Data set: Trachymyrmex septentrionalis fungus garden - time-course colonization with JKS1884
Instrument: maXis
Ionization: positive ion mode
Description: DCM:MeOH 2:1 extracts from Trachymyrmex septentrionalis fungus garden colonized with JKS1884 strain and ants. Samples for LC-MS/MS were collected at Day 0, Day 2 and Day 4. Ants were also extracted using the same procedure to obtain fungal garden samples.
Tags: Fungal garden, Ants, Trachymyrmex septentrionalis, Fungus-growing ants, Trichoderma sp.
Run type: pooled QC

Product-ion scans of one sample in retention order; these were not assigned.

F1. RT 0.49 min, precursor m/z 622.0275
+++, >40%: m/z 622.0311
++, 10-40%: m/z 540.0080
+, <10%: m/z 289.9435,331.9537,351.9615,353.9565,393.9713,413.9786,415.9740,455.9879,457.9815,475.9935,477.9907,478.9896,541.0124,558.0182,559.0206

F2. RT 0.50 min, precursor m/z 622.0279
+++, >40%: m/z 622.0287
++, 10-40%: m/z 540.0056
+, <10%: m/z 268.9966,311.9394,331.9548,333.9570,351.9562,393.9743,413.9767,415.9675,455.9840,475.9668,476.0068,477.9862,478.9875,541.0090,557.9945,558.0244,559.0251

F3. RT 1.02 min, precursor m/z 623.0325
+++, >40%: m/z 540.0059,623.0319
++, 10-40%: m/z 331.9535,393.9700,413.9756,415.9711,455.9872,475.9931,477.9897,541.0092,558.0164
+, <10%: m/z 269.9358,287.9478,289.9427,290.9270,291.9389,329.9573,351.9594,353.9548,457.9831,478.9868,559.0164

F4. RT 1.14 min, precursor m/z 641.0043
+++, >40%: m/z 602.0182
++, 10-40%: m/z 344.8735,603.0450
+, <10%: m/z 264.9907,354.8988,384.9387,396.0726,456.9481,518.0179,582.0012

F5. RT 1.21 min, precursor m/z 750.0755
+++, >40%: m/z 129.0552
++, 10-40%: m/z 622.0435,705.9861,723.9912
+, <10%: m/z 126.0526,381.9363,415.1409,451.0434,483.9118,508.8246,523.9177,540.0078,582.0299,602.0176,623.0245,644.0240,645.0157

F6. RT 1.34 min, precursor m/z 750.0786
+++, >40%: m/z 129.0563
++, 10-40%: m/z 602.0075,622.0204,705.9736
+, <10%: m/z 275.0587,438.8785,441.0396,461.8333,471.9690,517.9996,522.9389,540.0104,588.9606,644.0060,713.9817,720.0212

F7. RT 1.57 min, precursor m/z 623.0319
+++, >40%: m/z 540.0050,623.0312
++, 10-40%: m/z 331.9550,393.9692,413.9764,415.9719,455.9864,475.9931,477.9880,541.0083,558.0159
+, <10%: m/z 269.9372,287.9472,289.9433,290.9270,333.9490,351.9594,353.9547,373.9644,457.9831,478.9887,559.0189

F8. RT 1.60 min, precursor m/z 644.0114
+++, >40%: m/z 602.0265,644.0117
++, 10-40%: m/z 518.0009
+, <10%: m/z 239.0774,263.9297,308.9383,309.9211,341.0722,394.9432,437.0926,453.0760,453.9563,540.0005,582.0126,601.9417,618.9654,637.9689,639.9688

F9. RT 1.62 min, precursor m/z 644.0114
+++, >40%: m/z 602.0245,644.0139
++, 10-40%: m/z 542.0096
+, <10%: m/z 225.8298,246.9190,307.9962,333.0174,338.8597,437.9719,459.9734,518.0126,539.9864,563.9511,619.9471

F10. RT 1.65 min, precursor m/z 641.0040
+++, >40%: m/z 602.0237
++, 10-40%: m/z 517.9965,540.0139,603.0137,641.0014
+, <10%: m/z 209.9998,289.0778,316.9028,359.1274,477.9911,534.1959,538.0069,552.1020,621.9334

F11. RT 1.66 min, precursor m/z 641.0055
+++, >40%: m/z 602.0264
++, 10-40%: m/z 603.0249,641.0015
+, <10%: m/z 142.9494,290.9332,383.2590,383.9469,405.0143,517.9956,538.0079,540.0119,542.0129,552.4250,582.0027,597.1603,604.0276

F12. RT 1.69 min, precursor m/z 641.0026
+++, >40%: m/z 602.0212
++, 10-40%: m/z 603.0207,640.9942
+, <10%: m/z 234.1635,247.0010,287.0308,334.9750,371.9819,428.9259,480.9560,506.8372,518.0179,519.9979,540.0277,552.9143
